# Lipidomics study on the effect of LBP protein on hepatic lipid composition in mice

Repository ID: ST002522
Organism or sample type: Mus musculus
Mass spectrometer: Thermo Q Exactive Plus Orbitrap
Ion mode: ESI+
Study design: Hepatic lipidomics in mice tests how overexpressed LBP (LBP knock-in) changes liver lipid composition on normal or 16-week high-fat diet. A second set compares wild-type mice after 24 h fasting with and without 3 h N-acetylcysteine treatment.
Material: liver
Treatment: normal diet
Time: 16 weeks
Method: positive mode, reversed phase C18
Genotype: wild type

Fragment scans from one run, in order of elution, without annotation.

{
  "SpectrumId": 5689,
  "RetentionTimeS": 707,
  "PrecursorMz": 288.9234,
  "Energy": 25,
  "peak_mz": [90.9776, 220.9355, 227.1403],
  "I": [999, 546, 21]
}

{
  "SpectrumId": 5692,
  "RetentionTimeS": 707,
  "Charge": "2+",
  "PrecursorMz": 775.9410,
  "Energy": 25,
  "peak_mz": [86.2133, 132.9880, 133.3091, 204.0252, 226.0711, 242.0656, 301.5497, 352.0627, 766.9334, 775.9391, 996.7321, 1199.8163, 1307.8074, 1528.8698],
  "I": [25, 47, 26, 22, 21, 24, 89, 519, 103, 999, 25, 670, 24, 50]
}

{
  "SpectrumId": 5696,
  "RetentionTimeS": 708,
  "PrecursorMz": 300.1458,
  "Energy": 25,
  "peak_mz": [89.0607, 97.1019, 217.8291, 244.8999, 246.2297, 265.1801, 283.1763, 300.1454],
  "I": [20, 17, 16, 12, 17, 17, 12, 999]
}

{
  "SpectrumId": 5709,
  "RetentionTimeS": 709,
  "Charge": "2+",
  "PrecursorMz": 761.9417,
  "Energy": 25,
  "peak_mz": [184.0742, 185.0778, 186.0763, 204.0872, 264.2695, 302.0573, 363.0622, 464.1128, 497.8502, 506.8518, 566.1410, 599.3903, 608.3950, 632.6349],
  "I": [999, 63, 51, 57, 350, 45, 63, 48, 135, 62, 50, 418, 215, 67]
}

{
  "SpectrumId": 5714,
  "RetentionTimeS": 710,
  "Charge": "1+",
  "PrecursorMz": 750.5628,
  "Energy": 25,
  "peak_mz": [88.1129, 109.8577, 114.8770, 228.0559, 228.0773, 235.2300, 354.7508, 443.7813, 750.5571],
  "I": [999, 36, 35, 62, 47, 41, 49, 39, 73]
}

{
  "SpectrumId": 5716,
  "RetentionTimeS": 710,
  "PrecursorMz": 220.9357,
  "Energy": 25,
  "peak_mz": [90.9776, 95.0868, 109.1018, 161.0977, 161.1325, 175.1493, 203.0696, 203.1440, 203.1792, 206.1618],
  "I": [999, 20, 30, 31, 25, 29, 27, 37, 37, 29]
}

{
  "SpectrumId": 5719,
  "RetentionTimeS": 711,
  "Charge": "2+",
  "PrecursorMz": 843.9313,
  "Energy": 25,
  "peak_mz": [226.0706, 352.0626, 374.0446, 487.9781, 775.9411, 776.4335, 786.9297, 787.4313, 797.9234, 798.4157, 816.6650, 1018.7184, 1199.8177, 1200.8357],
  "I": [185, 999, 269, 283, 165, 232, 836, 798, 505, 253, 179, 134, 702, 315]
}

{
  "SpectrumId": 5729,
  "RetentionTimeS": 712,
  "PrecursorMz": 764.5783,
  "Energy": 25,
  "peak_mz": [98.4995, 102.1286, 184.0743, 301.5460, 623.4988],
  "I": [24, 999, 25, 35, 33]
}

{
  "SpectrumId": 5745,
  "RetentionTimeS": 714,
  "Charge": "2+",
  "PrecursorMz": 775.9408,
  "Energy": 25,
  "peak_mz": [86.0970, 87.6347, 184.0741, 185.0775, 186.0786, 229.9148, 242.0623, 352.0629, 766.9295, 775.9398, 996.7435, 1170.9998, 1199.8148, 1528.9071],
  "I": [39, 36, 999, 245, 108, 37, 36, 381, 108, 712, 45, 41, 450, 47]
}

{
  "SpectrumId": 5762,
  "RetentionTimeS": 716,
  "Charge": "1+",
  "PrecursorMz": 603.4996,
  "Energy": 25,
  "peak_mz": [90.9774, 144.8774, 262.9253, 603.4973],
  "I": [34, 32, 53, 999]
}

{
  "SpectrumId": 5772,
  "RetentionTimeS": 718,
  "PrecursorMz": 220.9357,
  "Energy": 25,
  "peak_mz": [90.9775, 95.0863, 119.0866, 133.1017, 147.1178, 161.1328, 175.1470, 203.1429, 203.1801, 206.1640],
  "I": [999, 20, 24, 23, 20, 27, 20, 21, 29, 23]
}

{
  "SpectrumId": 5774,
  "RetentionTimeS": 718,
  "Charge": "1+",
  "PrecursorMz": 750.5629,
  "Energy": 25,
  "peak_mz": [88.1130, 98.9730, 110.9210, 184.0740, 185.0772, 186.0785, 269.2994, 408.1671, 634.6509],
  "I": [999, 28, 34, 251, 47, 37, 31, 37, 42]
}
